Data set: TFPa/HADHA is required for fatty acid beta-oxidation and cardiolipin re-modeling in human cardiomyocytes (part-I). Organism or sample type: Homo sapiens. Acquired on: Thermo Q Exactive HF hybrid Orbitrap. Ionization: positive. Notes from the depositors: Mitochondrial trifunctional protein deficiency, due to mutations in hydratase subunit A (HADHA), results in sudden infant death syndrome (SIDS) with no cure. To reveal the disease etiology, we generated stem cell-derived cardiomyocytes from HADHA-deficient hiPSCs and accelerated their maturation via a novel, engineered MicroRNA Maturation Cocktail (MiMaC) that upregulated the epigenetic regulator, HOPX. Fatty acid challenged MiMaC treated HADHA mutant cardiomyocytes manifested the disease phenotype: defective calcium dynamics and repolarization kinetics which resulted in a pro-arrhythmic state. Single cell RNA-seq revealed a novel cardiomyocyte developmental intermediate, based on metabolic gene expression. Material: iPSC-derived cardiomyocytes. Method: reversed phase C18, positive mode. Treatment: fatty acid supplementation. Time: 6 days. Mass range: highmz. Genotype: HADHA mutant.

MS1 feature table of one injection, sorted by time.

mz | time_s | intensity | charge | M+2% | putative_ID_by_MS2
1572.428 | 328 | 1.4e6 | 1 | - |
1587.153 | 328 | 1.1e6 | 1 | - |
1618.173 | 328 | 1.0e6 | 1 | - |
1519.210 | 328 | 9.8e5 | - | - |
1597.306 | 328 | 7.1e5 | - | - |
1567.107 | 328 | 6.5e5 | - | - |
1281.843 | 328 | 5.6e5 | 1 | - |
1573.503 | 328 | 5.1e5 | - | - |
1606.118 | 328 | 5.0e5 | 1 | 67 |
1596.656 | 328 | 4.6e5 | - | - |
1570.672 | 328 | 4.5e5 | 1 | - |
1524.136 | 329 | 1.7e6 | 1 | 56 |
1540.085 | 329 | 1.3e6 | - | - |
1584.110 | 329 | 7.4e5 | 1 | - |
1500.076 | 329 | 4.5e5 | 1 | - |
1604.164 | 329 | 1.0e6 | 1 | - |
1583.212 | 329 | 9.6e5 | 1 | - |
1509.167 | 329 | 4.3e5 | - | - |
1499.122 | 329 | 4.2e5 | - | - |
1554.152 | 330 | 8.2e6 | 1 | 51 |
1558.095 | 330 | 2.2e6 | 1 | - |
1534.179 | 330 | 1.2e6 | 1 | - |
1518.086 | 330 | 9.7e5 | 1 | - |
1582.207 | 331 | 1.6e6 | - | - |
1576.204 | 332 | 7.3e5 | - | - |
1504.136 | 334 | 8.6e6 | 1 | 44 |
1599.216 | 334 | 5.4e6 | 1 | 18 |
1436.066 | 334 | 3.6e6 | 1 | 38 |
1526.115 | 334 | 2.2e6 | 1 | - |
1478.118 | 334 | 2.0e6 | 1 | - |
1458.054 | 334 | 9.6e5 | 1 | 37 |
1444.073 | 334 | 9.3e5 | 1 | 41 |
1500.100 | 334 | 4.8e5 | - | - |
1560.194 | 334 | 3.9e5 | 1 | - |
1305.801 | 335 | 1.7e6 | 1 | 27 |
1283.820 | 335 | 1.1e6 | 1 | 32 |
1331.817 | 335 | 1.0e6 | 1 | 27 |
1524.137 | 335 | 7.8e5 | 1 | - |
1606.214 | 335 | 6.3e5 | 1 | 60 |
1309.835 | 335 | 6.2e5 | 1 | 32 |
1456.073 | 335 | 5.1e5 | 1 | - |
1508.081 | 335 | 2.6e6 | 1 | - |
1531.154 | 335 | 2.3e6 | 1 | 12 |
1471.092 | 335 | 8.6e5 | - | - |
1545.096 | 335 | 4.5e5 | - | - |
1486.088 | 336 | 1.2e7 | 1 | - |
1554.147 | 336 | 9.7e6 | 1 | 53 |
1564.161 | 336 | 1.1e6 | - | - |
1494.087 | 337 | 2.8e6 | 1 | - |
1506.083 | 337 | 1.5e6 | 1 | - |
1608.111 | 337 | 4.7e5 | - | - |
1536.100 | 337 | 5.2e7 | 1 | 50 |
1488.099 | 337 | 6.5e6 | 1 | 34 |
1558.084 | 337 | 6.1e6 | 1 | 56 |
1528.131 | 337 | 3.8e6 | 1 | 89 |
1580.165 | 337 | 3.5e6 | 1 | 50 |
1520.101 | 337 | 3.0e6 | 1 | 47 |
1557.161 | 337 | 2.0e6 | - | - |
1584.111 | 337 | 1.9e6 | 1 | - |
1470.088 | 337 | 9.1e5 | - | - |
1533.096 | 337 | 8.1e5 | - | - |
1537.276 | 337 | 6.5e5 | - | - |
1498.113 | 337 | 5.7e5 | 1 | - |
1436.138 | 337 | 5.4e5 | 1 | 51 |
1482.087 | 337 | 5.0e5 | 1 | 72 |
1536.325 | 337 | 4.7e5 | 1 | 55 |
1472.097 | 337 | 4.2e5 | 1 | - |
1512.101 | 338 | 2.9e7 | 1 | 45 |
1562.115 | 338 | 6.3e6 | 1 | 51 |
1534.086 | 338 | 3.3e6 | 1 | - |
1610.129 | 338 | 4.4e5 | - | - |
1588.136 | 338 | 4.9e5 | - | - |
1335.851 | 339 | 5.4e5 | 1 | 35 |
1463.140 | 339 | 4.4e5 | - | - |
1357.833 | 340 | 8.4e5 | 1 | 38 |
1506.182 | 340 | 9.2e5 | 1 | 26 |
1480.169 | 341 | 4.7e5 | 1 | 44 |
1464.172 | 341 | 3.4e6 | 1 | - |
1440.174 | 341 | 1.5e6 | 1 | 40 |
1285.812 | 341 | 1.4e6 | 1 | 31 |
1598.213 | 341 | 4.7e5 | - | - |
1263.830 | 342 | 3.9e6 | 1 | 32 |
1556.192 | 342 | 3.8e6 | 1 | - |
1490.170 | 342 | 1.8e6 | 1 | - |
1514.179 | 342 | 1.6e6 | - | - |
1245.820 | 342 | 4.0e5 | 1 | 36 |
1532.201 | 342 | 3.6e6 | 1 | 45 |
1606.215 | 343 | 1.6e6 | 1 | 80 |
1237.814 | 343 | 1.4e6 | 1 | 29 | C63H117N2O21+
1488.107 | 343 | 8.0e5 | - | - |
1526.160 | 343 | 5.9e5 | 1 | - |
1519.084 | 343 | 5.9e5 | - | - |
1542.105 | 343 | 5.5e5 | 1 | - |
1586.224 | 343 | 5.2e5 | - | - |
1560.127 | 343 | 4.9e5 | - | - |
1259.796 | 343 | 4.5e5 | 1 | 26 |
1496.111 | 343 | 3.4e6 | 1 | - |
1546.155 | 343 | 1.1e6 | 1 | 71 |
1446.127 | 343 | 7.1e5 | 1 | 39 |
1558.215 | 344 | 7.2e6 | 1 | 46 |
